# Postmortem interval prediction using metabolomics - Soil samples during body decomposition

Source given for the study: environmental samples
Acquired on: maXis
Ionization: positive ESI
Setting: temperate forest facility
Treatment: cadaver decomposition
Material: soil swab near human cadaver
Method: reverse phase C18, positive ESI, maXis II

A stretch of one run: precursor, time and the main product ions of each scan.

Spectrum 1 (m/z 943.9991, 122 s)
[190.144,92]
[242.067,84]
[248.132,96]
[289.050,137]
[291.093,80]
[298.096,62]
[303.077,98]
[407.093,76]
[411.027,62]
[459.157,58]
[518.130,110]
[543.173,62]
[566.116,72]
[583.176,110]
[691.174,80]
[774.227,94]
[940.977,90]
[943.998,1000]

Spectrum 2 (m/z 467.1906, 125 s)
[162.099,80]
[169.082,84]
[207.061,160]
[211.041,106]
[213.109,114]
[217.041,142]
[235.065,92]
[257.016,94]
[268.093,98]
[269.165,96]
[289.057,84]
[336.057,104]
[389.096,96]
[395.052,84]
[419.247,98]
[450.180,140]
[451.186,104]
[467.188,1000]

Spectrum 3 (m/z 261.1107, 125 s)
[99.079,146]
[100.033,496]
[118.056,66]
[145.986,88]
[146.042,1000]
[162.065,157]
[166.113,175]
[168.144,204]
[177.947,161]
[208.910,146]
[215.134,208]
[232.114,168]
[233.014,190]
[235.037,139]
[239.087,172]
[242.109,153]
[242.136,146]
[242.173,307]

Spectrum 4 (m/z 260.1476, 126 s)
[90.048,127]
[100.019,177]
[100.039,95]
[123.018,121]
[130.054,109]
[141.095,113]
[146.044,1000]
[146.084,157]
[189.123,137]
[193.134,117]
[195.106,143]
[196.140,125]
[197.008,99]
[207.079,121]
[214.132,105]
[223.055,105]
[242.141,454]
[260.151,718]

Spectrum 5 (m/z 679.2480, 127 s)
[337.103,631]
[338.103,123]
[365.133,1000]
[366.083,33]
[366.136,301]

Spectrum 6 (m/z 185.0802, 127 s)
[96.052,128]
[110.014,123]
[110.098,75]
[141.084,161]
[152.990,139]
[153.047,198]
[153.054,273]
[154.041,184]
[154.057,136]
[155.072,125]
[167.078,176]
[167.103,217]
[185.083,1000]

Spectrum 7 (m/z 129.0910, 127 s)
[111.084,562]
[129.093,1000]

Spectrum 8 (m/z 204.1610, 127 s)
[102.058,161]
[115.081,87]
[126.988,92]
[144.136,89]
[155.077,59]
[168.138,64]
[169.085,92]
[171.099,113]
[185.073,77]
[185.101,46]
[186.124,104]
[186.143,87]
[194.084,84]
[204.157,1000]

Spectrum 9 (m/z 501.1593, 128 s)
[137.065,54]
[183.061,122]
[226.990,56]
[231.047,80]
[233.077,112]
[255.152,58]
[269.166,61]
[283.059,68]
[303.100,177]
[315.091,51]
[333.083,53]
[338.095,61]
[387.155,53]
[459.080,51]
[481.153,55]
[488.809,55]
[499.016,51]
[501.162,1000]

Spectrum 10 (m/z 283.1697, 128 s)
[81.031,627]
[85.093,636]
[153.044,591]
[167.135,627]
[172.034,582]
[177.161,727]
[195.176,573]
[196.132,509]
[205.135,482]
[221.135,491]
[249.084,746]
[256.038,482]
[257.116,518]
[264.091,664]
[265.248,782]
[274.120,600]
[281.104,1000]
[281.130,518]

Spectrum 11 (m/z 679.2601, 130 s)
[337.034,34]
[337.103,542]
[338.109,115]
[339.118,33]
[365.068,53]
[365.134,1000]
[366.140,239]
[367.147,40]

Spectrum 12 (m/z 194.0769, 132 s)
[91.056,389]
[92.050,550]
[105.029,1000]
[106.039,550]
[126.058,443]
[149.083,427]
[176.061,908]
[177.055,282]
[177.093,427]
[183.021,397]
[183.062,412]

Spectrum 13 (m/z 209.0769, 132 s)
[95.047,47]
[107.078,37]
[149.024,38]
[151.116,57]
[153.094,54]
[179.041,44]
[182.992,32]
[194.048,54]
[197.026,60]
[201.142,32]
[209.078,1000]

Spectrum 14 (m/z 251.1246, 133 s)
[118.012,445]
[125.100,454]
[138.136,327]
[177.107,509]
[181.115,382]
[215.080,409]
[215.123,1000]
[222.062,527]
[227.937,482]
[233.090,364]
[234.069,327]
[234.156,618]
[235.082,491]
[235.119,609]
[235.169,454]
[235.203,373]
[248.073,664]
[249.045,282]

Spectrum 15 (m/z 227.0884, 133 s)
[105.036,45]
[109.105,56]
[139.114,48]
[140.041,39]
[149.049,51]
[149.064,62]
[169.132,61]
[175.085,40]
[181.084,134]
[209.125,89]
[210.037,56]
[210.144,48]
[211.075,45]
[211.098,41]
[211.135,41]
[217.081,58]
[218.989,40]
[227.087,1000]

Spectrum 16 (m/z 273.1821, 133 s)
[105.033,379]
[123.081,364]
[155.054,479]
[158.097,407]
[159.081,1000]
[178.051,422]
[181.013,364]
[188.115,372]
[193.091,436]
[199.097,364]
[221.063,364]
[227.093,457]
[228.162,529]
[232.142,443]
[233.031,386]
[241.112,457]
[256.103,507]
[256.179,593]

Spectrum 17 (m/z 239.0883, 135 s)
[95.084,48]
[109.100,63]
[110.090,66]
[139.112,50]
[163.023,51]
[163.081,78]
[164.078,123]
[167.143,92]
[175.128,69]
[179.109,121]
[192.044,70]
[203.099,58]
[205.043,50]
[211.172,51]
[221.044,75]
[221.097,86]
[222.156,48]
[239.089,1000]

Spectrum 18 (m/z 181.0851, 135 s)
[91.051,843]
[105.030,600]
[107.089,529]
[113.103,886]
[116.009,671]
[121.069,1000]
[123.080,571]
[137.072,571]
[139.114,443]
[162.921,400]
[163.073,943]
[163.133,742]
[164.110,571]

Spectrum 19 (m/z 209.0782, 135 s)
[107.095,108]
[108.087,22]
[121.071,90]
[137.095,65]
[149.053,65]
[149.097,51]
[177.035,85]
[181.128,80]
[190.119,201]
[191.068,53]
[193.123,93]
[209.075,1000]

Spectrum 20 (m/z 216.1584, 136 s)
[86.055,218]
[91.054,172]
[95.084,153]
[95.106,158]
[105.034,155]
[121.056,223]
[135.074,133]
[137.099,204]
[139.057,139]
[139.077,169]
[157.078,153]
[167.068,210]
[175.099,153]
[177.872,133]
[198.095,193]
[198.146,1000]
[199.100,354]
[199.143,158]

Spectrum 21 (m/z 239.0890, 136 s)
[107.073,77]
[117.089,91]
[121.066,108]
[144.072,89]
[150.095,100]
[163.054,82]
[163.074,150]
[178.119,83]
[194.130,74]
[198.071,94]
[203.113,94]
[221.015,92]
[221.118,118]
[222.078,109]
[222.123,70]
[236.097,83]
[237.152,118]
[239.092,1000]

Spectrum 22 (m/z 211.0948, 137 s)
[99.045,185]
[105.009,168]
[105.032,438]
[106.034,168]
[109.069,163]
[109.098,85]
[149.059,1000]
[168.070,140]
[169.077,130]
[175.118,125]
[176.134,125]
[178.048,70]
[185.076,145]
[186.967,163]
[192.062,113]
[193.088,276]
[193.121,113]
[195.056,120]

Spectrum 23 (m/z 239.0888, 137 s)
[97.092,64]
[109.066,60]
[121.105,88]
[123.077,71]
[143.105,70]
[163.076,200]
[164.091,89]
[179.101,46]
[181.046,108]
[184.071,50]
[185.092,54]
[192.158,51]
[201.017,71]
[205.086,68]
[220.104,61]
[221.111,73]
[223.090,134]
[239.086,1000]

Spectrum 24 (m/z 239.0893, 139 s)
[95.085,91]
[151.072,95]
[160.066,74]
[163.051,65]
[163.079,190]
[165.080,60]
[166.161,63]
[175.078,66]
[178.064,65]
[190.997,85]
[194.120,62]
[195.063,87]
[202.130,93]
[210.072,78]
[217.025,108]
[220.094,58]
[220.118,60]
[239.086,1000]

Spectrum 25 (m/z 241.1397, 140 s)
[99.078,121]
[101.059,106]
[105.032,69]
[112.120,94]
[127.067,75]
[163.109,135]
[167.077,110]
[169.085,73]
[183.178,112]
[194.066,123]
[194.117,75]
[196.123,79]
[201.078,115]
[205.079,87]
[223.102,160]
[224.096,79]
[225.148,142]
[241.139,1000]

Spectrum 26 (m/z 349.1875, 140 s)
[141.831,524]
[149.061,563]
[166.126,553]
[170.077,602]
[185.102,476]
[197.041,689]
[202.103,543]
[206.112,495]
[208.072,573]
[233.133,718]
[255.105,514]
[280.136,485]
[287.107,495]
[330.164,631]
[332.132,582]
[333.102,931]
[347.162,1000]
[347.211,931]

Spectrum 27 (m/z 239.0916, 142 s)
[110.099,156]
[123.048,294]
[137.101,138]
[143.058,272]
[149.055,41]
[158.135,182]
[163.071,1000]
[164.086,138]
[175.066,216]
[177.075,245]
[191.107,219]
[203.137,238]
[205.079,219]
[220.137,227]
[221.093,149]

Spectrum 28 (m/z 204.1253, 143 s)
[85.085,71]
[101.023,114]
[106.048,48]
[141.091,333]
[151.080,85]
[159.097,285]
[169.084,121]
[169.128,183]
[171.128,89]
[184.072,52]
[187.020,71]
[187.093,1000]
[187.138,104]
[188.089,65]
[189.096,129]

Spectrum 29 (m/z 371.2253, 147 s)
[89.060,410]
[128.071,354]
[133.090,1000]
[152.090,329]
[170.086,329]
[181.060,454]
[184.112,342]
[185.046,392]
[201.100,373]
[209.062,329]
[221.142,354]
[281.011,373]
[283.169,441]
[291.076,348]
[355.229,367]
[369.132,441]
[369.202,615]
[369.236,535]

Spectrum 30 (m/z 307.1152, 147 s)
[119.087,531]
[121.060,630]
[144.054,926]
[150.058,667]
[177.163,766]
[187.068,605]
[193.075,593]
[222.036,716]
[246.128,617]
[247.107,926]
[253.138,667]
[260.083,1000]
[265.042,617]
[269.143,556]
[285.031,556]
[305.103,691]
[305.163,667]
[305.212,543]
